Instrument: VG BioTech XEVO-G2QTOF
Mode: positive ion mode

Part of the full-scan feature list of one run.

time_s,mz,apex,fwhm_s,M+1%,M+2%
161,1471.296,4.8e2,1,-,-
161,515.109,5.2e2,1,-,-
161,135.043,6.1e2,2,-,-
161,1114.188,4.3e2,1,-,-
161,1472.298,3.1e2,1,-,-
161,130.050,2.8e2,2,-,-
161,401.161,4.5e2,2,-,-
161,391.038,3.0e2,1,-,-
161,551.123,5.5e2,2,23,-
161,182.052,4.1e2,1,-,-
161,707.184,4.6e2,2,-,-
161,180.037,2.9e2,2,-,-
162,601.090,3.2e2,2,-,-
162,1471.291,4.5e2,1,-,-
162,1115.198,7.1e2,2,-,-
162,335.073,4.2e2,4,-,-
162,517.138,4.6e2,0,-,-
162,707.171,3.8e2,1,-,-
162,1114.184,4.1e2,2,-,-
162,141.959,3.6e2,3,-,-
163,762.109,6.5e2,1,-,-
163,1119.207,4.3e2,3,-,-
163,728.675,3.5e2,1,-,-
163,135.046,4.6e2,2,-,-
163,408.010,2.9e2,0,-,-
163,146.032,2.8e2,2,-,-
163,1116.190,7.1e2,1,-,-
163,449.200,5.9e2,2,26,-
163,335.077,5.3e2,1,-,-
163,763.125,4.7e2,1,-,-
163,1118.200,4.3e2,1,-,-
163,394.069,3.7e2,2,-,-
163,728.173,3.3e2,0,74,-
163,307.078,3.1e2,1,-,-
163,110.020,3.1e2,4,-,-
163,395.053,3.0e2,2,-,-
163,551.120,5.1e2,2,-,-
163,707.198,3.0e2,1,-,-
163,709.194,2.7e2,1,-,-
163,180.040,2.7e2,0,-,-
163,354.092,6.6e2,3,-,-
163,394.058,4.4e2,3,-,-
163,601.080,3.2e2,2,-,-
163,499.014,2.8e2,1,-,-
163,692.189,4.4e2,1,-,-
163,517.138,2.9e2,1,-,-
164,551.622,3.3e2,2,48,-
164,762.097,3.5e2,2,-,-
164,1114.211,2.9e2,1,-,-
164,1115.170,2.8e2,2,-,-
164,747.148,2.8e2,1,-,-
164,374.074,2.8e2,1,-,-
164,709.200,3.4e2,1,-,-
164,692.178,2.7e2,0,-,-
164,354.095,6.7e2,2,-,-
164,110.018,3.4e2,1,-,-
164,179.033,7.1e2,2,-,-
164,335.068,2.7e2,1,-,-
165,408.004,2.8e2,2,-,-
165,692.189,5.5e2,1,-,-
165,288.018,5.2e2,1,-,-
165,408.012,4.5e2,3,-,-
165,325.099,2.8e2,1,-,-
165,325.094,4.0e2,1,-,-
165,498.008,3.0e2,0,-,-
165,287.110,4.6e2,1,-,-
166,111.021,3.5e2,1,-,-
166,692.196,3.1e2,2,-,-
166,448.188,3.4e2,1,-,-
166,354.091,4.2e2,1,-,-
166,181.054,3.8e2,1,-,-
166,265.156,3.4e2,1,-,-
166,447.114,2.8e2,1,-,-
166,354.096,2.9e2,1,-,-
166,691.206,4.3e2,1,-,-
167,454.021,3.0e2,1,35,-
167,181.047,3.9e2,1,-,-
167,356.107,3.8e2,1,-,-
167,515.114,3.5e2,1,-,-
167,559.192,3.3e2,2,-,-
167,189.069,4.8e2,1,-,-
167,354.091,3.4e2,1,-,-
167,202.949,2.8e2,2,-,-
167,206.099,7.2e2,2,-,-
167,110.020,5.1e2,3,-,-
167,393.052,4.7e2,1,-,-
168,171.992,2.7e2,1,-,-
168,325.088,3.2e2,0,-,-
168,192.065,2.7e2,1,-,-
168,146.060,5.2e2,2,-,-
168,691.209,3.1e2,1,-,-
168,393.060,5.1e2,1,-,-
168,162.053,2.8e2,2,-,-
168,182.985,3.9e2,2,-,-
168,128.950,4.3e2,7,-,-
169,354.096,3.7e2,1,-,-
169,393.054,3.7e2,1,-,-
169,141.955,2.8e2,1,-,-
170,189.070,4.7e2,1,-,-
170,179.034,6.0e2,3,-,-
170,186.956,4.2e2,1,-,-
170,154.990,2.8e2,2,-,-
170,171.990,3.1e2,0,-,-
170,341.083,2.9e2,1,-,-
170,141.958,3.1e2,1,-,-
171,308.087,3.6e2,1,-,-
171,355.103,7.1e2,1,21,-
171,182.982,3.4e2,3,-,-
171,110.019,4.4e2,2,-,-
172,202.950,3.0e2,2,-,-
172,164.045,3.4e2,1,-,-
172,355.100,5.6e2,1,-,-
172,691.189,3.3e2,1,-,-
172,266.162,4.8e2,1,-,-
173,186.958,4.4e2,1,-,-
173,111.020,4.0e2,5,-,-
173,110.022,3.7e2,2,-,-
173,177.056,6.7e2,1,-,-
173,320.151,4.4e2,2,-,-
173,266.152,4.9e2,1,-,-
173,111.018,4.0e2,1,-,-
173,188.071,3.2e2,2,-,-
174,691.183,3.4e2,1,-,-
174,186.957,4.0e2,2,-,-
175,128.951,4.6e2,1,-,-
175,266.160,4.3e2,1,-,-
175,628.160,6.8e2,2,-,-
175,611.163,6.6e2,3,-,-
176,137.062,3.0e2,1,-,-
176,466.110,5.8e2,2,-,-
176,301.140,3.1e2,1,-,-
176,811.174,3.4e2,2,-,-
176,355.105,2.9e2,2,-,-
176,811.164,4.1e2,1,-,-
176,709.203,3.3e2,2,-,-
176,776.232,7.0e2,1,-,-
176,466.104,3.4e2,1,-,-
176,171.993,2.7e2,2,-,-
176,406.083,2.7e2,1,-,-
177,130.159,2.8e2,1,-,-
177,319.156,4.8e2,2,-,-
177,141.959,2.9e2,3,-,-
177,169.977,5.0e2,3,-,-
177,628.147,2.9e2,1,-,-
177,628.169,3.5e2,0,-,-
178,186.957,3.9e2,1,-,-
178,180.102,4.1e2,2,-,-
178,110.020,4.9e2,3,-,-
178,308.089,2.9e2,1,-,-
179,202.950,2.8e2,3,-,-
179,128.950,4.8e2,2,-,-
179,186.954,3.9e2,3,-,-
179,319.152,3.1e2,1,-,-
179,775.203,3.0e2,1,-,-
179,139.037,2.8e2,1,-,-
180,182.983,3.3e2,1,-,-
180,111.020,3.9e2,2,-,-
180,325.070,3.6e2,1,27,-
181,130.158,5.0e2,2,-,-
181,207.064,3.2e2,1,-,-
181,325.074,3.0e2,1,-,-
181,149.077,2.7e2,1,-,-
181,339.108,6.5e2,1,-,-
181,795.163,3.6e2,1,-,-
181,186.958,3.2e2,1,-,-
181,169.086,2.8e2,2,-,-
182,287.055,5.2e2,1,-,-
182,795.190,4.6e2,1,-,-
182,811.145,2.8e2,3,-,-
182,795.176,4.8e2,1,-,-
183,207.066,3.4e2,2,-,-
183,384.161,3.0e2,2,-,-
183,796.187,2.8e2,1,-,-
183,128.949,2.8e2,1,-,-
183,613.166,3.9e2,1,-,-
183,325.048,3.4e2,1,-,-
183,287.053,3.4e2,2,-,-
183,110.019,3.0e2,2,-,-
183,596.169,5.3e2,1,-,-
183,339.101,3.9e2,1,-,-
183,339.116,3.5e2,1,-,-
184,175.149,4.2e2,2,-,-
184,128.952,4.1e2,1,-,-
184,393.057,3.1e2,3,-,-
185,760.214,3.2e2,1,-,-
185,325.045,3.1e2,1,-,-
185,377.054,2.7e2,1,-,-
185,181.051,3.6e2,1,-,-
185,795.184,4.7e2,2,-,-
185,128.950,4.6e2,1,-,-
185,171.993,2.9e2,4,-,-
185,190.087,2.8e2,1,-,-
186,110.020,5.2e2,2,-,-
186,186.954,4.0e2,1,-,-
186,920.279,3.2e2,1,-,-
186,202.950,2.9e2,1,-,-
187,164.045,3.6e2,1,-,-
187,344.144,3.7e2,1,-,-
187,355.101,6.3e2,2,-,-
187,164.042,4.5e2,7,-,-
